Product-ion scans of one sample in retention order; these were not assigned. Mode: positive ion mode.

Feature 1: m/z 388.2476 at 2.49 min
89.059  0.08
133.087  0.09
177.111  0.10
221.138  0.03
371.226  1.00
372.229  0.14

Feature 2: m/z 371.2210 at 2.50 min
89.064  0.15
133.085  0.86
135.101  0.12
177.112  0.61
178.118  0.12
187.061  0.13
221.133  0.14
321.393  0.12
327.193  0.15
347.100  0.13
359.017  0.13
369.131  0.17
369.298  0.15
371.227  1.00

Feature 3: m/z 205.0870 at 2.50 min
89.059  0.67
160.187  0.11
170.965  0.71
185.965  1.00

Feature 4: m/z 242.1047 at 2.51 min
97.130  0.24
114.134  0.35
128.987  0.29
145.048  0.22
167.061  0.29
173.932  0.10
199.061  0.28
202.950  0.43
207.046  0.25
219.055  0.49
220.095  0.10
224.154  0.23
225.066  0.23
242.106  1.00

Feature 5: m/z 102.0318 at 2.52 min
79.012  0.49
84.960  0.59
88.023  1.00
97.026  0.28

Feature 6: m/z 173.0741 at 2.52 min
130.044  0.45
131.044  1.00
138.949  0.61
156.962  0.93

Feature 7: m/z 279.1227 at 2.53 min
167.067  0.75
171.093  0.60
175.900  0.63
182.065  0.65
183.132  0.55
204.084  1.00
205.083  0.70
216.882  0.52
217.075  0.70
233.065  0.47
237.069  0.50
238.153  0.36
248.112  0.55
251.917  0.68

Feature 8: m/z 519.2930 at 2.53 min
99.044  0.49
145.088  0.45
163.042  0.42
195.123  0.38
269.161  1.00
281.157  0.38
339.910  0.47
440.036  0.64
451.490  0.47
475.936  0.43
483.153  0.42
503.568  0.38
507.490  0.55
517.199  0.42

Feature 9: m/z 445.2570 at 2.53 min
101.056  0.11
133.085  0.15
159.100  0.11
177.112  0.12
195.123  0.10
221.068  0.13
247.133  0.25
265.140  1.00
265.176  0.11
266.145  0.31
267.151  0.17
362.857  0.10
369.195  0.10
445.262  0.29

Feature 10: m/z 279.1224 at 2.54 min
157.015  0.76
166.081  0.42
175.024  0.41
182.068  0.72
189.043  0.79
219.049  0.81
226.091  0.79
230.058  1.00
243.049  0.46
251.076  0.66
261.004  0.87
268.901  0.53
269.908  0.75
277.128  0.66

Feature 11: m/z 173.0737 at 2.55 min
113.051  0.95
128.015  0.76
131.044  0.72
132.009  0.69
135.000  0.59
150.013  0.79
163.959  1.00

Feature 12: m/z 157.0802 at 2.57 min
107.005  0.03
107.077  0.01
107.100  0.06
107.144  0.04
120.977  0.09
124.970  0.17
142.981  0.03
157.083  1.00

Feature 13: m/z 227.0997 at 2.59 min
100.991  0.01
119.004  0.01
139.049  0.01
161.062  0.01
163.027  0.01
174.071  0.01
183.077  0.10
184.967  0.01
189.044  0.02
205.089  0.18
207.051  0.03
218.098  0.01
225.060  0.02
227.102  1.00

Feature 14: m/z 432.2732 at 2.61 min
89.061  0.07
133.085  0.18
177.110  0.10
327.198  0.06
371.233  0.04
415.253  1.00
416.256  0.20
417.260  0.04
432.279  0.44

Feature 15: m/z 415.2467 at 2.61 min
110.074  0.17
133.085  0.91
134.094  0.16
135.094  0.20
177.113  1.00
202.108  0.24
217.154  0.17
221.137  0.22
265.161  0.16
294.136  0.16
327.205  0.43
341.875  0.16
371.226  0.22
387.879  0.18

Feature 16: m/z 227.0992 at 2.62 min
98.980  0.47
151.109  0.20
154.091  0.34
168.956  0.35
184.967  0.26
189.036  0.15
190.941  0.37
191.137  0.12
205.087  1.00
209.069  0.47

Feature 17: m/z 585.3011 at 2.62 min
222.986  0.02
235.097  0.01
310.050  0.02
316.188  0.01
407.879  0.02
411.185  0.01
411.997  0.02
492.790  0.02
498.998  0.02
520.797  0.02
523.283  0.02
549.154  0.01
549.762  0.01
585.308  1.00

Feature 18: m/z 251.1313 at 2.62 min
118.084  0.03
161.051  0.04
175.051  0.05
191.102  1.00
192.106  0.17
198.930  0.05
208.132  0.05
227.052  0.04
234.954  0.18
237.833  0.03

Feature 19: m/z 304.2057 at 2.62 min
125.095  0.07
151.048  0.08
153.090  0.04
183.074  0.03
201.177  0.04
210.983  0.06
211.064  0.04
215.127  1.00
216.134  0.06
228.091  0.04
270.170  0.04
273.131  0.03
279.923  0.04
288.936  0.03

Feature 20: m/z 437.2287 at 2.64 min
123.077  0.68
157.086  0.81
233.906  0.46
258.913  0.19
303.035  0.91
324.848  0.53
343.186  0.65
379.850  0.83
380.264  0.66
394.258  0.95
417.832  0.56
419.863  1.00
435.201  0.55
435.466  0.59

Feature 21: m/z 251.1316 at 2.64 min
189.092  0.08
191.104  0.51
198.928  0.22
204.929  0.07
207.064  0.06
215.057  0.11
216.940  0.22
232.056  0.11
232.127  0.08
233.231  0.16
234.952  1.00
235.105  0.08
235.196  0.08

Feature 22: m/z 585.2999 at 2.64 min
249.107  0.21
266.846  0.20
313.145  0.28
313.787  0.27
332.854  0.22
338.880  0.22
486.958  0.29
498.758  0.21
512.521  0.21
513.943  0.27
522.458  0.21
523.273  1.00
525.272  0.21
558.956  0.22

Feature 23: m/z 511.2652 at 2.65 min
211.925  0.13
270.855  0.15
277.100  0.17
285.905  0.15
298.105  0.15
311.877  0.22
324.933  0.21
342.358  0.16
390.129  0.16
477.148  0.13
494.195  0.14
498.495  0.16
507.492  0.23
511.273  1.00

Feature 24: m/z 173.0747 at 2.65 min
150.014  0.13
173.078  1.00

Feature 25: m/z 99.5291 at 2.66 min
88.024  0.80
90.526  0.15
97.029  1.00
99.530  0.73

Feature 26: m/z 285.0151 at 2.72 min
85.029  0.04
108.044  0.27
124.950  0.06
130.020  0.08
156.011  1.00
157.019  0.05
157.079  0.05
158.040  0.05
209.094  0.04
239.152  0.05
240.160  0.06
249.142  0.04
283.140  0.05
283.212  0.05

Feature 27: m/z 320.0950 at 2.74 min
101.057  0.47
134.992  0.42
158.988  0.55
159.077  0.72
175.076  0.53
180.072  0.42
189.047  0.47
194.113  0.46
219.101  0.55
249.109  1.00
250.111  0.43
292.135  0.46
301.060  0.53
311.091  0.49

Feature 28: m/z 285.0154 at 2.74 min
108.046  0.10
131.015  0.03
132.012  0.03
156.010  1.00
156.048  0.04
158.010  0.03
187.119  0.04
191.962  0.04
209.064  0.05
266.911  0.05
283.153  0.03
285.019  0.82

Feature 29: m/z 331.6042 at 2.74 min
97.033  0.12
134.994  0.12
158.996  0.20
174.023  0.11
177.006  0.16
211.076  0.18
217.084  0.14
233.061  0.21
249.113  0.29
300.048  0.12
320.102  1.00
321.107  0.35
329.102  0.37
329.147  0.12

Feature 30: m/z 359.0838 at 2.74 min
116.981  0.32
127.041  0.44
167.067  0.44
174.968  0.64
175.973  0.39
181.053  0.60
198.966  0.33
199.074  0.36
249.116  0.51
302.306  0.39
306.933  0.36
320.083  1.00
329.106  0.73
349.228  0.34

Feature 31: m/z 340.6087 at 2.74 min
167.068  0.51
187.073  0.25
215.065  0.44
219.051  0.25
233.097  0.35
242.889  0.24
258.088  0.25
263.106  0.26
273.045  0.25
281.174  0.27
320.100  1.00
321.112  0.30
329.071  0.33
329.112  0.33

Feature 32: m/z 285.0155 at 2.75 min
92.051  0.07
92.067  0.04
108.049  0.03
108.074  0.06
153.910  0.04
156.010  1.00
157.008  0.05
157.074  0.04
165.122  0.03
232.935  0.04
283.112  0.05
285.018  0.90

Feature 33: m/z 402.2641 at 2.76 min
103.079  0.15
123.073  0.12
147.088  0.13
267.155  0.14
277.897  0.12
280.114  0.12
308.906  0.13
334.371  0.20
382.957  0.14
385.244  0.84
386.240  0.11
387.238  0.14
400.247  0.20
402.267  1.00

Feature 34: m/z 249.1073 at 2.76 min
157.049  0.16
195.908  0.30
209.065  0.28
218.095  0.22
244.092  0.18
249.109  1.00

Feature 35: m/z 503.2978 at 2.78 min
89.060  0.47
131.068  0.07
133.085  1.00
134.089  0.05
175.094  0.06
177.111  0.71
178.112  0.08
221.138  0.29
265.165  0.08
283.176  0.15
327.198  0.10
353.220  0.05
415.252  0.12
459.278  0.12

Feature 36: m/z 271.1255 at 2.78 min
161.062  0.03
174.071  0.04
183.079  0.04
189.043  0.05
196.083  0.02
205.089  0.03
207.051  0.07
218.098  0.02
227.103  0.06
233.068  0.07
249.117  0.20
251.076  0.04
259.082  0.02
271.129  1.00

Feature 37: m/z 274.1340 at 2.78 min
133.080  0.16
154.071  0.12
156.142  0.14
176.082  0.15
177.109  0.22
193.061  0.17
198.086  0.13
203.886  0.14
214.923  0.12
224.939  0.13
236.946  0.13
251.109  0.16
272.129  0.28
274.136  1.00

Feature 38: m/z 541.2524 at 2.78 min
247.008  0.02
288.937  0.03
330.921  0.02
355.867  0.02
355.930  0.02
366.848  0.02
385.477  0.02
390.887  0.02
392.854  0.03
418.879  0.02
424.479  0.02
458.829  0.02
539.260  0.02
541.260  1.00

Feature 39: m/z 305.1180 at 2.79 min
137.090  0.10
138.098  0.11
171.025  0.07
189.046  0.20
211.062  0.15
251.203  0.08
259.081  0.08
259.117  0.12
261.089  0.07
282.120  1.00
282.910  0.08
286.142  0.13
287.292  0.08
303.109  0.21

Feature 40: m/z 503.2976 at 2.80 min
87.041  0.08
89.059  0.28
133.086  1.00
177.109  0.38
178.117  0.14
221.139  0.16
239.144  0.12
283.173  0.16
309.185  0.16
327.199  0.15
415.251  0.11
418.464  0.07
460.283  0.07
487.141  0.06

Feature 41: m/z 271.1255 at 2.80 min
98.973  0.47
182.116  0.48
205.085  0.59
207.056  1.00
209.053  0.37
216.943  0.24
219.105  0.35
227.105  0.74
233.111  0.47
234.947  0.24
247.012  0.51
251.081  0.47
253.119  0.84
255.082  0.45

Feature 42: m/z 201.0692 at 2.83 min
176.981  0.15
201.072  1.00

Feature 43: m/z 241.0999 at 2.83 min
157.080  0.61
194.906  0.64
197.116  0.84
199.922  1.00
221.196  0.20
231.066  0.78
237.030  0.86

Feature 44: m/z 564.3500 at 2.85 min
89.060  0.08
90.061  0.03
131.069  0.05
133.084  0.43
177.113  0.21
221.139  0.08
283.174  0.06
442.259  0.03
459.280  0.03
503.298  0.04
547.332  1.00
547.535  0.03
548.335  0.27
549.337  0.07

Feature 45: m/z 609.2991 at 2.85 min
295.090  0.57
326.089  0.49
368.873  0.62
371.072  0.72
471.957  0.54
484.208  0.78
485.138  0.61
491.392  0.64
497.317  0.65
547.341  0.60
606.753  0.51
607.195  0.52
607.214  0.65
607.252  1.00

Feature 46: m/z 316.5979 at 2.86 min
98.975  0.35
128.984  0.33
143.035  0.40
149.055  0.56
150.058  0.37
159.075  0.31
159.101  0.34
172.058  0.41
189.081  0.30
228.070  0.45
249.110  0.61
260.912  0.54
283.046  0.38
305.099  1.00

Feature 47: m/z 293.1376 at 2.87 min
157.080  0.09
174.071  0.12
178.118  0.08
181.051  0.08
189.045  0.08
205.207  0.08
218.102  0.08
233.067  0.28
240.118  0.12
249.118  0.17
271.128  1.00
277.093  0.19
285.163  0.09
291.037  0.09

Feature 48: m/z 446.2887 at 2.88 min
108.085  0.23
116.073  0.32
147.101  0.28
273.031  0.23
283.174  0.22
294.195  0.23
309.200  0.32
311.192  0.28
311.255  0.28
378.149  0.31
429.270  1.00
430.221  0.34
430.267  0.29
444.101  0.23

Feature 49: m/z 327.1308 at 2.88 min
89.057  0.10
175.072  0.09
177.111  0.08
181.050  0.20
189.047  0.09
211.066  0.15
224.071  0.15
233.071  0.15
237.060  0.13
277.099  0.11
278.089  0.09
289.066  0.11
304.131  1.00
325.227  0.10

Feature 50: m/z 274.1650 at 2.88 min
89.058  0.18
107.068  0.24
133.089  1.00
139.035  0.21
155.107  0.32
164.104  0.35
221.101  0.27
230.042  0.20
235.022  0.27
249.109  0.18
252.089  0.21
257.043  0.52
258.082  0.31
272.102  0.33

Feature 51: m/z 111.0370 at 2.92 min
74.980  0.14
91.953  0.14
92.547  0.06
99.530  1.00
99.809  0.04

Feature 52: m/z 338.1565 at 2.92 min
183.117  0.25
230.066  0.19
244.170  0.23
271.015  0.24
278.156  0.28
279.163  0.27
280.982  0.28
292.912  0.23
297.129  0.24
303.886  0.24
306.920  0.23
308.901  0.25
314.845  0.19
338.157  1.00

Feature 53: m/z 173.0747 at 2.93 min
104.908  0.08
173.078  1.00

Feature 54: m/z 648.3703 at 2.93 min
111.045  0.81
160.991  0.76
261.032  1.00
370.077  0.70
396.118  0.88
401.342  0.60
411.296  0.60
494.881  0.68
516.778  0.73
522.903  0.74
534.895  0.74
604.888  0.66
616.597  0.94
631.360  0.96

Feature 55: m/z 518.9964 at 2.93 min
163.036  0.27
164.057  0.30
273.071  0.22
283.062  0.22
311.017  0.21
350.865  0.36
387.931  0.32
421.994  0.21
442.504  0.31
445.188  0.31
447.211  0.29
498.457  0.26
498.495  0.36
507.497  1.00

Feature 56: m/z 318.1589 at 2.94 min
133.083  0.04
133.126  0.02
173.078  0.02
188.101  0.02
193.062  0.01
197.062  0.02
208.069  0.02
212.073  0.02
229.151  0.02
237.028  0.02
241.075  0.02
307.128  0.02
316.157  0.08
318.164  1.00

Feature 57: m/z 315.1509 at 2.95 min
89.060  0.60
133.085  0.44
177.113  0.45
183.070  0.29
189.046  0.32
196.087  0.53
218.098  0.59
233.072  1.00
251.077  0.74
277.094  0.83
283.171  0.46
293.146  0.70
307.168  0.44
307.676  0.32

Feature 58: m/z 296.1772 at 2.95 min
85.028  0.15
89.059  0.80
113.058  0.14
131.071  0.14
133.085  1.00
134.085  0.31
156.098  0.17
164.105  0.16
168.104  0.13
177.110  0.69
178.113  0.21
218.094  0.16
269.029  0.17
276.934  0.14

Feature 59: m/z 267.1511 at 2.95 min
93.070  0.74
129.069  0.44
167.071  0.55
173.121  0.45
181.037  0.38
192.004  0.60
212.919  0.68
220.928  0.50
223.123  0.40
225.003  0.56
227.008  1.00
249.065  0.47
249.147  0.55
265.141  0.41

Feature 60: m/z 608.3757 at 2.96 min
90.055  0.05
131.071  0.09
133.085  0.09
175.096  0.04
177.111  0.17
221.129  0.04
221.146  0.06
449.292  0.05
519.778  0.04
548.345  0.04
591.358  0.43
592.364  0.14
593.380  0.06
608.384  1.00

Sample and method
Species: Homo sapiens
Acquired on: maXis
Preparation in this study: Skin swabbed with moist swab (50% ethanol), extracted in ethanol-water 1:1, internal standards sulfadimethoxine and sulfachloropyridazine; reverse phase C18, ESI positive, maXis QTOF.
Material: facial skin swab
Method: C18 reverse phase, ESI positive, maXis
Extract: ethanol-water 1:1
Clinical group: healthy
Project: Shiseido skin samples
Accession: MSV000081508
